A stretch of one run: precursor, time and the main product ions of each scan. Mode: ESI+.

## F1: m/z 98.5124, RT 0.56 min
77.9976:197 80.9746:64 80.9933:70 86.0070:94 87.0047:999 87.1092:39 96.0104:546

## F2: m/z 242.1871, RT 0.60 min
84.0804:33 85.0388:24 86.0968:31 112.0722:26 113.1079:30 141.1017:73 197.1650:43 225.1606:572 226.1668:47 242.1879:999

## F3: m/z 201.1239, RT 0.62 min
86.0718:67 86.0976:544 114.0900:129 153.1082:118 156.1071:129 173.1301:488 174.1289:114 177.9790:100 197.9976:72 201.1246:999

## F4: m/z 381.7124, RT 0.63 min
84.0816:79 91.0552:133 119.0503:126 129.1023:254 136.0756:999 137.0810:81 147.0441:91 181.0985:156 215.1409:119 292.1288:85

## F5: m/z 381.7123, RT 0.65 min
84.0799:62 91.0533:124 129.1019:272 136.0756:999 147.0449:98 181.0949:128 215.1401:127 240.1373:100 292.1302:98 364.6857:65

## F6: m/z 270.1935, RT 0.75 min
86.0990:54 98.0595:87 99.0642:53 138.1300:86 141.1041:62 183.1492:277 211.1452:453 212.1508:95 253.1693:97 270.1943:999

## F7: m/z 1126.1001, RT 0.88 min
118.0656:60 144.0785:64 146.0600:129 159.0947:61 188.0711:879 189.0754:96 205.0980:999 206.0990:143 922.0073:350 923.0042:98

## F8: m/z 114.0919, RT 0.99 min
74.9385:42 85.0649:96 90.9479:203 96.0818:78 99.0223:84 100.9431:141 108.9585:69 114.0930:999

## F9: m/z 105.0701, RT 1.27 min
79.0556:227 105.0692:999

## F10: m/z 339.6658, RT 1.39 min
130.0478:216 139.0413:202 190.0601:370 193.0722:272 217.0606:249 235.0833:999 244.1258:216 294.1200:333 304.1054:389 322.1083:483

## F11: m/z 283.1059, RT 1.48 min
84.9592:174 89.0595:110 120.0863:156 135.0779:103 197.1291:152 198.1491:117 235.1253:113 281.0794:120 281.1451:106 283.1081:999

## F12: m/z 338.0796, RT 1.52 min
153.0666:171 167.1189:149 235.0866:159 269.0744:198 271.0738:144 297.0552:186 315.0626:999 316.0612:230 317.0706:176 317.0976:183

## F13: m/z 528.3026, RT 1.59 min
183.1488:566 184.1541:115 211.1413:361 217.1185:709 312.1942:900 318.1673:653 341.2253:173 365.2209:99 510.2952:225 528.3073:999

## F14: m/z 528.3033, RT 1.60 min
183.1486:426 211.1491:330 217.1187:580 218.1220:140 268.1586:118 312.1937:967 318.1678:625 319.1754:121 510.2963:224 528.3085:999

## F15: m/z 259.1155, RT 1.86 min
98.0683:73 129.1007:64 131.0036:90 155.9729:57 163.0306:75 166.0856:61 167.0276:68 204.9973:59 224.0695:68 259.1155:999

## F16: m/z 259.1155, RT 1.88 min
75.0489:113 84.0814:203 116.0704:140 120.0813:195 121.1045:113 128.9875:129 129.0861:152 184.9738:109 208.0983:109 259.1144:999

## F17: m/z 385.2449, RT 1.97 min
169.1367:87 183.1525:278 186.1254:112 189.1225:73 197.1278:285 211.1507:68 266.1227:65 286.1785:999 287.1801:324 385.2472:718

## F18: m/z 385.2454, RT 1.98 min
86.0975:120 169.1370:151 183.1496:243 189.1218:119 197.1301:502 211.1416:105 286.1765:999 287.1839:176 310.2133:84 385.2480:605

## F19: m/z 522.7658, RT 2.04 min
86.0981:955 129.1032:289 242.1492:289 332.1466:999 391.7277:224 472.2341:306 498.4908:377 499.0128:221 507.5052:224 522.7674:462

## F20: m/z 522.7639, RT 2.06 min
84.0823:304 86.0975:581 129.1024:449 148.0576:334 242.1461:519 332.1447:999 449.2437:290 451.4920:339 472.2567:264 507.5062:282

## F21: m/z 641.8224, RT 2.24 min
110.0715:176 217.1185:503 235.1191:267 269.1079:553 314.1713:999 363.1779:198 397.1646:253 485.2404:191 485.7420:153 641.8221:584

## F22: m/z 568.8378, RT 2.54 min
86.0971:38 129.1030:59 198.1259:33 213.0877:62 226.1195:110 230.1142:999 231.1166:102 339.2034:47 468.2442:43

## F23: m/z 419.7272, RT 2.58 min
155.0818:220 183.1493:115 213.0876:128 217.1340:228 230.1140:999 231.1179:86 245.1299:113 337.2244:317 365.2190:356 399.2036:125

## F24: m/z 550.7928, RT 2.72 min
136.0762:322 155.0820:201 213.0876:103 217.1336:174 230.1143:999 231.1167:105 235.1444:169 263.1398:115 337.2241:127 365.2190:188

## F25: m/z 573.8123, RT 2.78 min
120.0819:48 171.1499:175 199.1448:100 344.1841:65 426.2199:58 474.7440:999 475.2457:491 475.7463:111 480.2573:49 508.2451:37

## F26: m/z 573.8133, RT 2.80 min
120.0789:45 171.1507:165 199.1442:95 230.1159:86 425.2160:45 426.2155:67 474.7439:999 475.2442:468 475.7457:163 480.2623:47

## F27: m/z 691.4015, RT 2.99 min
86.0981:472 120.0806:509 183.1493:805 217.1364:552 326.2056:502 344.1852:925 345.1895:666 409.2486:404 583.3230:999 688.3962:947

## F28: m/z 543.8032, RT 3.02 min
116.0703:999 120.0558:433 196.0966:243 207.1153:463 229.1528:813 233.1355:391 451.4928:285 498.4894:463 507.4975:330 518.7468:209

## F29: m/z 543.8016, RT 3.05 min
86.0977:180 116.0713:999 120.0512:121 229.1528:182 233.1403:365 247.9341:133 261.1317:242 337.1683:126 498.4918:398 526.4988:131

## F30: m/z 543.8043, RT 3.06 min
116.0702:999 120.0552:103 229.1550:282 233.1373:167 261.1368:106 498.4911:278 498.9993:130 507.4987:217 508.0028:108 542.2339:103

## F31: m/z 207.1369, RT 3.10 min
131.0008:102 143.9952:177 149.0151:167 149.1299:149 165.0953:153 167.0144:163 167.0455:116 180.0405:112 184.9722:116 207.1369:999

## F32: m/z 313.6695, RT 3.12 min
116.0716:999 132.0557:120 160.0525:377 178.0631:799 183.1508:109 206.0563:228 273.1348:981 274.1425:100 301.1297:707 302.1299:117

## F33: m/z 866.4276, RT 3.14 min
180.1017:231 195.1092:117 223.1415:447 231.0242:131 279.1350:330 342.1835:105 344.1848:999 523.2461:114 583.3309:129 828.8811:120

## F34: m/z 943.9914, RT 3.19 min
167.0726:100 246.9261:86 262.1657:94 382.2079:89 536.2694:105 739.8513:121 749.3743:105 783.3153:86 878.4781:97 943.9966:999

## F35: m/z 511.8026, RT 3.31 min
142.0849:303 230.1122:999 231.1161:57 254.2123:758 255.2097:95 338.2418:77 340.7020:76 365.2184:78 401.2829:177 429.2725:124

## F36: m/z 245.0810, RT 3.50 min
121.0889:111 151.0065:169 153.0669:103 185.1180:119 198.9879:115 205.1265:103 210.1025:136 222.9386:111 242.1377:123 245.0824:999

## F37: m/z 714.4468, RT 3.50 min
214.1796:400 215.1803:126 217.1317:110 229.1554:348 230.1693:129 244.1422:126 311.2336:126 376.2230:116 486.2926:219 714.4453:999

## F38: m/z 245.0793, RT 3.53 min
109.0608:46 115.0716:51 120.0811:65 153.0901:53 161.0811:44 172.0735:61 184.9949:55 190.0441:44 224.0447:44 245.0788:999

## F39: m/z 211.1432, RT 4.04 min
86.0967:107 115.0683:81 119.0807:81 147.9406:96 149.0153:92 164.0555:122 173.0686:89 183.1494:89 194.0998:81 211.1466:999

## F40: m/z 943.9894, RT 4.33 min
326.1940:72 433.4549:63 508.7999:63 512.7703:91 513.8242:63 580.3353:116 596.8773:68 707.8374:72 837.0557:63 943.9916:999

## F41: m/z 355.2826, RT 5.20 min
117.9479:114 149.0855:119 171.0349:162 195.0951:133 219.0121:143 242.9233:143 261.0539:124 335.2843:124 353.1658:243 355.2782:999

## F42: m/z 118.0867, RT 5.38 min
111.9703:106 118.0870:999

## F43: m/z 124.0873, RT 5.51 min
84.9604:233 113.9658:107 124.0878:999

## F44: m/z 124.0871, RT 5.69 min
99.9460:55 105.0708:79 113.9598:48 115.9417:51 116.9670:44 124.0889:999

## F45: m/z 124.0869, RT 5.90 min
83.0589:60 102.9562:180 106.0755:137 107.0592:137 107.9794:142 115.9439:109 124.0885:999

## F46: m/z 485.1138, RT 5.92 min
85.0295:74 217.0365:60 229.1040:50 265.0244:64 306.8359:66 313.0134:74 328.7743:60 350.8415:70 388.2046:66 485.1117:999

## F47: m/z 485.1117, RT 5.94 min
101.0737:95 132.9708:89 156.9348:85 186.8676:106 296.9037:99 343.0045:112 366.9222:85 383.0746:99 476.8617:99 485.1147:999

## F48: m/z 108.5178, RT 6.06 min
77.9990:292 86.0096:539 87.0037:451 87.0753:203 88.0134:327 94.9801:239 96.0101:999 97.0118:177 106.0176:221

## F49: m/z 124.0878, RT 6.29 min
77.9457:32 84.9619:40 102.9738:59 106.0239:49 115.9644:43 120.0147:52 124.0886:999

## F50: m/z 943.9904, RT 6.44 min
145.0010:76 291.9172:69 325.1660:91 332.9132:72 341.1929:98 408.9624:63 566.7037:107 577.5707:82 820.5897:72 943.9926:999

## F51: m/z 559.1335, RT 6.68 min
96.0438:20 162.9084:23 193.1946:23 207.0226:27 298.0703:26 355.0800:20 357.0660:33 374.0991:49 442.2295:25 559.1330:999

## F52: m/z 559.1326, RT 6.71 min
90.9773:121 139.8884:114 331.2277:106 331.8473:94 341.8645:145 361.8822:125 526.5079:94 555.4484:94 557.3894:125 559.1341:999

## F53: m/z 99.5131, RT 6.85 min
88.0060:133 89.0045:116 90.9490:86 97.0097:999

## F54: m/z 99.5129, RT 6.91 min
79.9985:130 88.0023:72 97.0114:999 97.8794:72

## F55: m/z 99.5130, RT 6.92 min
80.9745:149 88.0034:636 96.0103:78 97.0097:999 98.0079:344

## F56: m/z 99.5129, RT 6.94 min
88.0065:716 89.0027:252 90.5071:134 97.0108:999 99.5115:94

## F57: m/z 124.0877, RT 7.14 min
83.0615:77 84.0577:42 115.9655:28 124.0861:999

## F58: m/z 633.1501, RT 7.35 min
115.9604:33 184.8861:32 223.0647:27 294.0717:30 300.0991:32 355.0601:29 373.1032:40 533.2578:28 566.1218:32 633.1475:999

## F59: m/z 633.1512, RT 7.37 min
99.9887:80 285.0003:109 292.9265:76 301.0635:60 356.0772:96 362.0333:71 362.9267:58 487.8225:62 621.6755:65 633.1518:999

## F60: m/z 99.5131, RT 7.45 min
80.9747:57 88.0039:563 88.0845:84 89.0020:114 92.9536:72 97.0108:999 98.0062:400

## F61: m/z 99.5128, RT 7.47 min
78.9986:78 88.0050:256 88.9981:84 97.0103:999 98.0057:52

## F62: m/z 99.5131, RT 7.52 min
88.0059:274 93.0013:57 96.0133:92 97.0097:999 97.1101:62 98.0027:76

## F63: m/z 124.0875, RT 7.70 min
106.0749:21 107.0609:18 108.0637:19 116.9713:17 124.0885:999

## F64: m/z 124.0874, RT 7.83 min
104.0586:15 115.9662:21 124.0880:999

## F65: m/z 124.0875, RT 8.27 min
83.0607:23 124.0873:999

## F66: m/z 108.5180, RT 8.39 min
98.5145:583 101.0106:999

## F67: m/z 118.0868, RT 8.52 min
76.9329:223 93.9637:84 94.9354:52 106.9553:87 114.9788:110 118.0875:999

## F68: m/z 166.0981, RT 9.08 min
83.0589:123 120.0795:231 123.0896:104 124.0864:548 125.0835:175 137.0802:75 148.0858:175 149.0691:138 151.0110:175 166.0995:999

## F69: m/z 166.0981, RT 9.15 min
83.0607:171 85.0413:165 124.0847:445 125.0566:112 125.0825:174 126.0802:75 148.0617:68 148.0885:237 149.0853:72 166.1002:999

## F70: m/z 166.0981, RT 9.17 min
83.0616:241 108.0668:99 120.0858:96 124.0853:495 125.0860:250 127.0084:92 139.1251:92 149.0594:89 151.0089:178 166.0998:999

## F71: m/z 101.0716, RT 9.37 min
79.9974:63 83.0867:75 84.0505:90 89.0033:148 98.0062:148 101.0723:999

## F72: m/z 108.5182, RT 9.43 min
100.0155:456 108.5180:999

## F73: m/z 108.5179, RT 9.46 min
97.0110:999

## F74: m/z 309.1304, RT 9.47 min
131.0585:163 163.0743:107 179.1236:144 201.9859:144 221.9659:116 249.0415:130 268.3050:130 307.0966:190 307.1505:181 309.1343:999

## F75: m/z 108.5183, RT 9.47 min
98.0101:999 98.9502:599

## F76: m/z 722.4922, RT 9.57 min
327.0786:160 439.2024:218 440.2097:85 495.2674:293 496.2713:106 607.3943:130 663.4583:432 664.4587:193 685.4377:999 686.4415:269

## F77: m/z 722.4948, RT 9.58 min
327.0814:121 383.1376:75 439.2054:171 495.2677:406 496.2718:155 607.3931:94 663.4510:362 664.4591:132 685.4367:999 686.4321:243

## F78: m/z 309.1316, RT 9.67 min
80.9484:171 83.0861:78 143.0837:91 249.2686:100 264.9995:91 268.3016:136 285.8972:84 307.1168:323 307.1599:181 309.1329:999

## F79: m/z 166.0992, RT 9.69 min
80.9490:77 83.0596:136 109.0659:77 122.0805:86 124.0870:688 125.0823:178 126.1009:83 127.0847:77 137.0746:71 166.0999:999

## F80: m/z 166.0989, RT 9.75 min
83.0582:88 107.0469:37 108.0568:45 123.0827:64 124.0882:363 125.0833:211 126.0824:42 126.1027:42 149.0805:67 166.0991:999

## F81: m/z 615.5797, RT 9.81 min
107.9675:30 168.0208:29 206.9049:23 216.0016:26 256.9738:29 310.9745:22 334.1655:28 440.8182:25 507.4721:23 615.5844:999

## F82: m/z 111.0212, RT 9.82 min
78.9988:379 88.0026:999 89.0024:219 91.0102:182 95.0583:139 96.0073:182 97.0132:708 106.0161:117

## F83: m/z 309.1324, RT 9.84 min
80.9473:107 82.9462:181 163.0950:102 167.1488:121 170.0529:130 249.2220:93 254.1595:98 268.1378:135 307.1575:400 309.1354:999

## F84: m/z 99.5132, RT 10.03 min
79.0003:58 87.0046:297 88.0049:604 89.0027:113 96.0103:252 97.0103:999 98.0074:191

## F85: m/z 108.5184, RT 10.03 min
78.0000:128 82.9966:37 86.0084:112 87.0052:999 88.0047:67 95.0124:77 96.0098:524 97.0115:39 98.0192:40 105.0147:56

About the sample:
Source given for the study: Homo sapiens
Instrument: maXis
Method: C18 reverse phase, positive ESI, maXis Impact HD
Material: culture supernatant
Strain: Collinsella sp. 4 8 47FAA
Setting: anaerobic
Medium: tryptic soy broth
Extract: SPE, 100% methanol elution
Study: HMP cultures full set
Tags: bacteria, cultures, gut
Repository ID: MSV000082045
